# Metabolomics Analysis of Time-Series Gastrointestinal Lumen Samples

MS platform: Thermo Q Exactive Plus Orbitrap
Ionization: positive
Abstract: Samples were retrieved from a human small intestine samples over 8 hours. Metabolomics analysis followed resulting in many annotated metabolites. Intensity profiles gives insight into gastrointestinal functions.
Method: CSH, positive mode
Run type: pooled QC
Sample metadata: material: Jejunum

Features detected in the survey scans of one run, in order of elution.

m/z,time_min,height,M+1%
153.139,8.95,2.8e5,-
214.110,8.96,3.4e5,-
214.149,8.99,7.5e5,-
213.229,8.99,1.5e5,-
214.106,9.00,5.0e5,-
214.029,9.01,3.0e5,-
214.113,9.01,2.1e5,-
533.529,9.02,3.3e5,42
196.160,9.02,1.5e5,-
1054.302,9.04,1.1e6,96
214.071,9.04,3.1e5,-
1096.329,9.04,1.9e5,83
1082.315,9.04,3.9e5,82
1081.313,9.04,2.6e5,-
913.749,9.04,1.6e5,35
865.693,9.05,2.0e5,-
1095.327,9.05,1.6e5,-
346.882,9.05,1.5e5,-
214.102,9.07,1.1e6,-
738.664,9.07,2.7e5,64
743.619,9.07,4.8e5,45
378.299,9.07,1.8e5,-
759.593,9.08,1.6e5,31
293.249,9.09,4.5e5,20
214.036,9.11,5.1e5,-
214.149,9.12,7.1e5,-
252.047,9.15,3.0e5,-
214.145,9.16,5.5e5,-
214.151,9.17,4.5e5,-
214.065,9.17,1.8e5,-
214.033,9.18,7.4e5,-
214.958,9.23,2.0e5,-
196.181,9.23,1.7e5,-
213.228,9.23,1.7e5,-
214.148,9.23,7.6e5,-
214.113,9.24,2.2e5,-
214.066,9.24,1.9e5,-
214.036,9.25,5.4e5,-
196.160,9.31,1.7e5,-
196.181,9.32,1.5e5,-
214.071,9.33,3.5e5,-
378.299,9.34,1.6e5,-
218.152,9.34,1.5e5,-
139.124,9.35,8.0e5,-
804.550,9.35,5.3e5,25
994.335,9.35,2.5e5,89
321.261,9.36,1.5e5,-
478.846,9.36,1.5e5,-
214.146,9.40,7.0e5,-
626.351,9.40,1.9e5,-
187.058,9.41,2.5e5,-
1130.321,9.44,8.4e5,59
1128.322,9.44,7.0e5,105
1155.332,9.44,1.9e5,-
139.124,9.45,8.1e5,-
1156.334,9.45,2.4e5,102
214.958,9.45,1.7e5,-
142.997,9.48,2.5e5,-
787.583,9.48,1.1e6,56
750.634,9.48,1.7e5,32
196.180,9.51,1.8e5,-
237.077,9.51,1.6e5,-
214.065,9.52,2.0e5,-
908.753,9.52,8.1e5,75
964.816,9.52,2.3e5,73
899.714,9.52,1.9e5,31
195.186,9.52,1.8e5,-
281.268,9.52,1.7e5,-
422.328,9.52,1.6e5,-
131.163,9.53,9.6e5,-
125.108,9.53,5.9e5,-
950.801,9.53,3.7e5,79
901.651,9.53,3.0e5,86
863.696,9.53,2.8e5,68
907.732,9.55,2.0e5,-
196.160,9.56,1.5e5,-
214.149,9.57,6.8e5,-
142.004,9.57,4.4e5,-
566.891,9.58,1.8e5,-
792.656,9.59,1.1e6,58
799.759,9.59,1.1e6,58
139.124,9.59,8.5e5,-
841.805,9.59,7.9e5,60
855.821,9.59,6.2e5,58
1166.962,9.59,3.1e5,87
775.676,9.59,2.7e5,-
770.720,9.59,2.4e5,-
827.789,9.59,1.8e5,-
399.396,9.59,1.7e5,-
214.110,9.59,2.7e5,-
214.146,9.60,7.3e5,-
142.004,9.63,4.2e5,-
761.645,9.64,2.5e5,47
214.068,9.66,1.7e5,-
214.117,9.67,1.7e5,-
304.262,9.68,2.1e5,-
139.123,9.68,7.8e5,-
214.146,9.68,7.1e5,-
352.247,9.68,2.0e5,-
237.077,9.71,2.0e5,-
210.059,9.71,1.8e5,-
666.838,9.71,1.6e5,-
196.181,9.71,1.6e5,-
823.681,9.72,1.9e5,73
214.102,9.73,1.1e6,11
214.035,9.73,6.5e5,-
214.033,9.74,8.1e5,-
1069.353,9.75,1.7e5,81
745.650,9.77,2.4e5,43
214.150,9.79,7.2e5,-
1230.352,9.79,1.5e5,110
1203.342,9.81,6.0e5,93
125.108,9.81,5.8e5,-
1202.341,9.81,4.6e5,-
214.113,9.81,2.0e5,-
743.633,9.82,1.7e5,31
139.124,9.86,8.4e5,-
214.068,9.87,2.1e5,-
875.713,9.88,1.9e5,-
131.163,9.89,1.0e6,-
214.102,9.90,1.1e6,11
214.147,9.90,7.6e5,-
214.064,9.90,1.9e5,-
626.351,9.90,1.7e5,-
897.776,9.90,1.7e5,67
901.730,9.91,7.1e5,69
917.703,9.91,2.5e5,66
896.774,9.92,2.6e5,-
430.245,9.95,4.1e5,-
566.891,9.95,1.5e5,-
803.547,9.96,9.0e5,-
173.079,9.96,3.2e5,-
334.237,9.96,2.6e5,-
210.059,9.97,1.7e5,-
159.027,9.97,1.7e5,-
378.299,9.97,1.6e5,-
214.116,9.97,1.6e5,-
214.035,9.97,7.5e5,12
320.257,9.97,7.1e5,-
200.193,9.97,1.7e5,-
211.194,9.99,2.3e5,-
214.146,10.00,6.9e5,-
214.958,10.00,1.7e5,-
196.181,10.02,1.7e5,-
366.375,10.04,1.7e5,-
687.608,10.06,2.8e5,-
735.551,10.06,2.4e5,64
213.229,10.06,1.7e5,-
318.242,10.06,4.9e5,21
719.577,10.06,4.7e5,52
688.611,10.06,2.2e5,-
125.108,10.07,6.7e5,-
336.252,10.07,4.4e5,24
713.624,10.07,3.6e5,64
217.106,10.07,3.1e5,-
534.454,10.07,1.7e5,-
131.163,10.08,1.1e6,-
144.175,10.08,2.3e5,-
214.063,10.08,2.1e5,-
708.668,10.08,1.9e5,53
794.726,10.08,1.8e5,-
297.263,10.09,2.2e5,-
354.896,10.09,1.9e5,-
214.148,10.10,8.0e5,-
214.116,10.10,1.8e5,-
669.561,10.11,5.4e5,46
825.698,10.11,5.2e5,-
820.743,10.11,3.4e5,69
799.682,10.11,2.5e5,57
685.535,10.12,2.7e5,47
1305.369,10.12,1.6e5,-
214.102,10.13,1.1e6,-
1276.358,10.14,3.1e5,117
826.702,10.14,2.9e5,37
198.178,10.14,2.6e5,-
214.033,10.16,8.1e5,-
214.075,10.16,5.7e5,-
142.004,10.16,4.1e5,-
846.759,10.17,2.5e5,83
546.833,10.17,1.5e5,-
214.031,10.18,6.2e5,-
702.866,10.18,1.7e5,-
851.714,10.18,5.0e5,62
144.175,10.21,2.3e5,-
131.163,10.21,1.1e6,3
893.703,10.21,3.1e5,-
196.181,10.21,1.6e5,-
922.776,10.21,1.5e5,-
877.730,10.24,1.0e6,69
131.163,10.24,9.1e5,-
872.774,10.24,6.2e5,71
942.853,10.24,2.0e5,62
901.806,10.24,2.1e5,-
894.707,10.24,1.8e5,-
926.821,10.27,7.0e5,61
214.037,10.27,4.8e5,-
214.110,10.27,2.9e5,-
956.866,10.27,1.7e5,-
142.004,10.28,4.3e5,-
142.997,10.28,3.2e5,-
919.719,10.29,8.3e5,74
695.577,10.29,7.0e5,54
214.150,10.29,6.3e5,7
968.869,10.29,4.3e5,87
982.885,10.29,3.7e5,72
711.551,10.29,2.4e5,60
786.843,10.32,1.8e5,-
214.113,10.33,2.1e5,-
214.146,10.34,7.0e5,-
196.160,10.36,1.8e5,-
239.226,10.38,3.0e5,-
412.855,10.38,1.6e5,-
131.163,10.38,1.1e6,4
214.064,10.38,1.6e5,-
214.148,10.39,7.3e5,14
178.135,10.39,1.8e5,-
225.210,10.40,4.2e5,-
195.187,10.40,1.7e5,-
804.551,10.41,4.2e5,-
214.071,10.42,3.4e5,-
1354.374,10.42,1.6e5,-
131.163,10.43,9.3e5,-
1351.377,10.43,2.4e5,105
220.052,10.43,1.5e5,-
801.698,10.44,5.3e5,55
796.743,10.44,4.1e5,54
478.846,10.44,1.7e5,-
1350.376,10.44,1.6e5,-
226.218,10.46,3.0e5,-
727.581,10.48,1.8e5,-
711.608,10.50,7.3e5,49
929.761,10.50,2.5e5,60
410.858,10.50,1.8e5,-
159.027,10.51,1.8e5,-
697.592,10.52,2.3e5,44
214.116,10.52,2.0e5,-
546.833,10.52,1.5e5,-
796.741,10.52,2.1e5,50
687.551,10.54,6.3e5,61
1320.164,10.54,3.6e5,82
1061.856,10.54,2.2e5,90
369.353,10.55,6.0e5,-
666.621,10.55,5.5e5,47
827.714,10.55,4.2e5,58
822.758,10.55,3.2e5,70
237.077,10.55,2.0e5,-
131.163,10.56,1.0e6,-
139.123,10.56,8.5e5,-
214.146,10.56,8.1e5,-
869.703,10.56,2.6e5,48
692.838,10.56,2.2e5,-
694.653,10.56,3.5e5,49
702.866,10.56,2.4e5,-
848.774,10.57,1.2e6,75
214.034,10.57,7.7e5,-
918.853,10.57,4.8e5,55
932.867,10.57,3.4e5,80
370.356,10.57,2.3e5,-
297.263,10.57,1.8e5,-
214.110,10.58,2.6e5,-
779.647,10.59,4.0e5,-
794.618,10.59,2.5e5,48
214.064,10.59,2.0e5,-
897.724,10.59,1.6e5,-
801.720,10.60,7.4e5,30
944.869,10.61,1.1e6,62
214.148,10.61,8.5e5,-
842.764,10.61,7.2e5,70
857.782,10.61,3.6e5,40
367.337,10.61,3.2e5,22
214.113,10.61,2.1e5,-
958.884,10.62,8.6e5,65
895.719,10.62,5.5e5,75
385.348,10.62,4.0e5,-
386.352,10.62,1.8e5,-
972.891,10.62,6.2e5,-
927.817,10.62,4.4e5,-
941.832,10.62,2.1e5,-
236.169,10.62,1.7e5,-
956.868,10.64,4.4e5,68
142.004,10.64,4.2e5,-
986.907,10.65,4.8e5,-
192.139,10.65,2.0e5,-
225.197,10.66,2.8e5,-
1296.039,10.66,1.5e5,-
214.032,10.70,7.8e5,-
214.110,10.71,3.1e5,-
828.748,10.71,2.1e5,61
130.162,10.71,2.1e5,-
214.102,10.72,1.2e6,-
369.353,10.72,1.1e6,31
773.688,10.72,1.0e6,-
842.764,10.72,1.0e6,62
793.614,10.72,7.8e5,49
214.075,10.72,5.9e5,-
856.780,10.72,5.4e5,82
725.623,10.72,4.5e5,60
619.508,10.72,2.4e5,-
1168.922,10.72,2.4e5,-
1425.394,10.72,1.7e5,135
799.696,10.72,3.1e5,-
214.068,10.72,2.3e5,-
209.202,10.73,1.8e5,-
1167.917,10.73,1.8e5,-
214.116,10.73,1.6e5,-
214.113,10.75,1.8e5,-
867.745,10.75,2.9e5,56
862.789,10.75,1.6e5,76
422.884,10.76,2.2e5,-
854.831,10.76,1.7e5,-
841.728,10.76,1.6e5,-
237.077,10.77,1.6e5,-
213.228,10.78,1.9e5,-
666.838,10.78,1.6e5,-
803.547,10.79,3.5e5,-
893.761,10.79,4.9e5,59
430.245,10.79,2.8e5,-
304.262,10.79,1.8e5,-
530.863,10.80,2.6e5,-
173.079,10.80,2.4e5,-
334.237,10.80,2.4e5,-
214.147,10.81,7.9e5,-
676.867,10.81,3.1e5,-
888.806,10.81,2.7e5,79
252.047,10.81,2.4e5,-
258.151,10.81,2.1e5,-
804.550,10.81,2.0e5,-
214.068,10.81,2.0e5,-
909.734,10.81,1.7e5,-
139.123,10.82,9.1e5,-
142.004,10.82,4.0e5,-
198.178,10.82,3.1e5,-
556.863,10.82,2.9e5,-
142.004,10.85,3.9e5,-
196.181,10.85,1.7e5,-
908.868,10.86,1.3e6,73
214.035,10.86,7.5e5,-
1220.007,10.86,3.3e5,68
851.786,10.86,3.2e5,-
1636.467,10.86,2.4e5,94
845.704,10.87,1.2e6,50
214.150,10.87,6.8e5,-
880.837,10.87,3.5e5,57
218.085,10.87,1.8e5,-
217.106,10.89,2.6e5,-
436.329,10.89,2.7e5,18
744.855,10.89,2.5e5,-
692.837,10.89,2.4e5,-
352.247,10.89,1.6e5,-
699.608,10.90,8.3e5,54
449.339,10.90,3.7e5,-
715.582,10.90,2.1e5,-
378.300,10.90,1.6e5,-
716.585,10.90,1.6e5,-
714.627,10.90,1.6e5,-
214.145,10.92,6.3e5,-
854.830,10.92,1.6e5,-
713.624,10.92,2.6e5,-
534.875,10.93,1.8e5,-
855.745,10.94,1.1e6,55
897.735,10.94,6.3e5,57
214.109,10.94,3.3e5,-
214.068,10.94,2.0e5,-
159.027,10.94,1.6e5,-
167.155,10.95,2.0e5,-
920.867,10.95,5.9e5,54
934.882,10.95,5.5e5,64
694.652,10.95,1.9e5,71
918.848,10.95,1.8e5,-
478.374,10.95,1.8e5,-
923.751,10.96,9.6e5,68
409.384,10.96,9.2e5,35
949.748,10.96,1.7e5,-
142.004,10.97,4.5e5,-
943.849,10.97,1.9e5,-
738.715,10.97,1.7e5,-
958.884,10.98,1.0e6,77
603.537,10.98,4.2e5,37
219.197,10.98,1.9e5,-
399.396,10.98,1.7e5,-
214.031,10.98,8.1e5,-
944.865,10.98,3.2e5,66
225.701,10.99,4.7e5,18
225.952,10.99,2.8e5,-
225.708,10.99,2.6e5,-
916.837,10.99,2.6e5,93
350.256,10.99,2.0e5,-
225.959,10.99,1.7e5,-
696.668,11.00,1.1e6,-
929.833,11.00,8.3e5,-
1319.239,11.00,5.4e5,103
975.765,11.00,3.2e5,86
928.837,11.00,2.4e5,-
752.731,11.00,1.7e5,-
395.368,11.01,2.3e5,-
1558.378,11.01,2.2e5,107
214.150,11.01,7.0e5,-
213.228,11.01,2.0e5,-
697.672,11.02,5.8e5,26
1324.195,11.03,1.2e6,85
